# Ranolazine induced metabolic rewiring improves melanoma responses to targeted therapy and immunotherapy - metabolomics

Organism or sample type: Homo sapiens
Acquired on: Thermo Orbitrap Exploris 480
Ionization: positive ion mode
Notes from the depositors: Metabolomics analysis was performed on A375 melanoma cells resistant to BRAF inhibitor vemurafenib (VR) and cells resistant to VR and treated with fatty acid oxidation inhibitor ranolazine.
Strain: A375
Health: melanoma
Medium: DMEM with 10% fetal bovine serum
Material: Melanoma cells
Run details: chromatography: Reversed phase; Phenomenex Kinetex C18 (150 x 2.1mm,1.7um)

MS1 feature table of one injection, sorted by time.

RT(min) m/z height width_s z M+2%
3.98 112.021 5.8e4 4 - -
3.98 116.976 5.1e4 6 - -
3.98 137.538 4.4e4 2 - -
3.99 161.050 1.4e5 15 - -
3.99 119.029 8.3e4 7 - -
3.99 417.549 7.0e4 3 - -
3.99 577.967 5.7e4 8 - -
3.99 101.096 4.4e4 2 - -
3.99 211.133 4.4e4 2 - -
3.99 179.061 4.1e4 2 - -
3.99 181.996 1.2e5 8 - -
3.99 106.992 8.2e4 9 - -
3.99 118.050 5.1e4 4 - -
3.99 396.544 4.4e4 2 - -
3.99 284.258 3.9e4 6 - -
4.00 130.008 5.9e5 12 - -
4.00 163.018 6.0e4 10 - -
4.00 195.138 4.2e4 4 - -
4.00 94.502 5.3e4 6 - -
4.00 549.972 4.7e4 8 - -
4.00 111.081 3.9e4 2 - -
4.01 176.013 4.4e5 10 - -
4.01 172.991 7.6e4 8 - -
4.01 307.511 6.5e4 8 - -
4.01 611.185 4.6e4 32 - -
4.01 311.222 4.2e4 57 - -
4.01 247.468 4.1e4 1 - -
4.01 607.034 9.0e4 3 - -
4.01 114.017 6.6e4 5 - -
4.01 534.647 4.4e4 7 - -
4.01 163.046 4.2e4 19 - -
4.01 99.034 4.1e4 2 - -
4.01 360.152 4.0e4 30 - -
4.01 94.547 1.3e5 3 - -
4.01 411.021 5.5e4 4 - -
4.01 101.509 4.6e4 11 - -
4.01 91.025 4.3e4 3 - -
4.01 129.091 3.9e4 2 - -
4.02 83.039 7.0e4 14 - -
4.02 171.101 4.4e4 2 - -
4.03 606.532 1.0e5 4 - -
4.03 113.029 5.0e4 6 - -
4.03 113.060 4.9e4 2 - -
4.03 231.971 4.6e4 6 - -
4.03 606.783 8.5e4 4 - -
4.03 442.192 4.0e4 2 - -
4.05 312.253 4.7e4 5 - -
4.05 200.766 4.2e4 2 - -
4.06 169.046 4.5e4 5 - -
4.06 90.977 4.1e4 11 - -
4.07 376.176 4.0e4 15 - -
4.08 102.036 4.2e4 3 - -
4.08 178.086 4.0e4 6 - -
4.08 89.505 4.0e4 2 - -
4.09 171.101 5.0e4 3 - -
4.09 235.169 4.4e4 24 - -
4.09 401.237 4.0e4 2 - -
4.09 221.154 4.1e4 4 - -
4.10 112.520 7.2e4 6 - -
4.11 321.987 1.5e5 19 - -
4.12 171.102 6.1e4 10 - -
4.12 195.102 4.7e4 33 - -
4.12 99.034 4.4e4 17 - -
4.12 301.474 1.8e5 23 - -
4.13 138.480 5.2e4 7 - -
4.13 113.517 7.0e4 15 - -
4.15 113.029 3.8e4 2 - -
4.15 93.004 1.1e5 11 - -
4.15 185.115 4.0e4 9 - -
4.15 114.517 4.4e4 8 - -
4.15 163.112 3.9e4 37 - -
4.16 94.547 7.8e4 9 - -
4.16 94.003 5.7e4 14 - -
4.18 578.914 8.8e4 21 - -
4.18 250.612 4.0e4 9 - -
4.18 98.014 3.9e4 12 - -
4.19 227.407 8.8e4 2 - -
4.19 284.286 4.2e4 6 - -
4.22 403.218 4.8e4 11 - -
4.22 191.978 4.4e4 21 - -
4.23 113.547 4.1e4 32 - -
4.23 183.988 4.2e4 2 - -
4.24 194.115 3.8e5 37 - -
4.25 113.029 3.8e4 9 - -
4.26 99.014 2.2e5 8 - -
4.27 189.980 7.5e4 24 - -
4.28 190.993 7.6e4 23 - -
4.28 185.117 5.2e4 10 - -
4.30 170.154 4.2e4 15 - -
4.35 99.512 4.2e5 9 - -
4.35 403.250 6.7e4 31 - -
4.35 185.117 4.6e4 3 - -
4.36 227.410 8.8e4 7 - -
4.37 99.014 1.7e5 3 - -
4.39 185.117 4.4e4 2 - -
4.39 148.953 4.0e4 5 - -
4.40 289.966 5.3e4 26 - -
4.41 185.117 4.4e4 1 - -
4.41 123.964 3.8e4 3 - -
4.42 100.014 4.0e4 4 - -
4.43 113.096 4.3e4 26 - -
4.44 250.612 4.1e4 8 - -
4.45 88.023 4.0e4 4 - -
4.46 160.097 4.0e4 6 - -
4.47 171.102 6.0e4 9 - -
4.48 185.117 5.4e4 5 - -
4.49 99.014 1.6e5 6 - -
4.51 110.522 1.1e5 4 - -
4.51 171.102 5.8e4 4 - -
4.51 88.023 5.2e4 2 - -
4.51 213.112 4.0e4 7 - -
4.52 185.117 4.8e4 2 - -
4.53 403.218 5.0e4 6 - -
4.53 88.023 4.6e4 3 - -
4.55 250.612 4.3e4 8 - -
4.56 90.008 1.7e5 6 - -
4.56 99.014 1.3e5 2 - -
4.56 194.116 2.8e5 1 - -
4.57 88.023 6.4e4 3 - -
4.58 171.101 5.2e4 3 - -
4.59 123.044 3.9e4 19 - -
4.60 110.522 7.7e4 3 - -
4.60 99.014 1.4e5 3 - -
4.61 98.014 4.8e4 7 - -
4.63 99.014 1.2e5 2 - -
4.65 99.014 1.2e5 4 - -
4.66 88.023 6.6e4 4 - -
4.67 90.008 1.1e5 6 - -
4.67 110.522 6.8e4 4 - -
4.67 111.522 3.9e4 5 - -
4.68 88.023 7.2e4 1 - -
4.68 159.102 4.2e4 4 - -
4.69 88.023 6.4e4 3 - -
4.70 113.528 5.1e4 19 - -
4.70 171.102 5.8e4 8 - -
4.71 227.410 7.9e4 4 - -
4.71 110.522 5.7e4 2 - -
4.72 403.250 6.6e4 13 - -
4.73 194.115 3.2e5 7 - -
4.73 90.008 9.4e4 1 - -
4.73 225.149 3.9e4 48 - -
4.74 113.547 3.9e4 5 - -
4.74 90.008 1.0e5 1 - -
4.74 95.044 4.6e4 5 - -
4.75 99.014 1.3e5 2 - -
4.76 88.023 6.0e4 3 - -
4.76 110.522 5.4e4 4 - -
4.77 99.014 1.1e5 2 - -
4.77 179.107 4.1e4 23 - -
4.78 90.008 1.1e5 2 - -
4.80 185.117 4.9e4 8 - -
4.80 171.102 5.9e4 4 - -
4.81 227.408 8.1e4 7 - -
4.81 88.023 6.2e4 3 - -
4.83 110.522 4.8e4 2 - -
4.84 88.023 5.8e4 2 - -
4.85 90.008 1.0e5 4 - -
4.86 99.014 1.1e5 3 - -
4.87 84.056 4.2e4 49 - -
4.88 227.407 6.1e4 2 - -
4.92 185.117 4.7e4 7 - -
4.92 99.014 1.2e5 2 - -
4.92 171.102 6.2e4 7 - -
4.94 88.023 6.3e4 2 - -
4.96 90.008 1.1e5 5 - -
4.96 88.023 5.6e4 1 - -
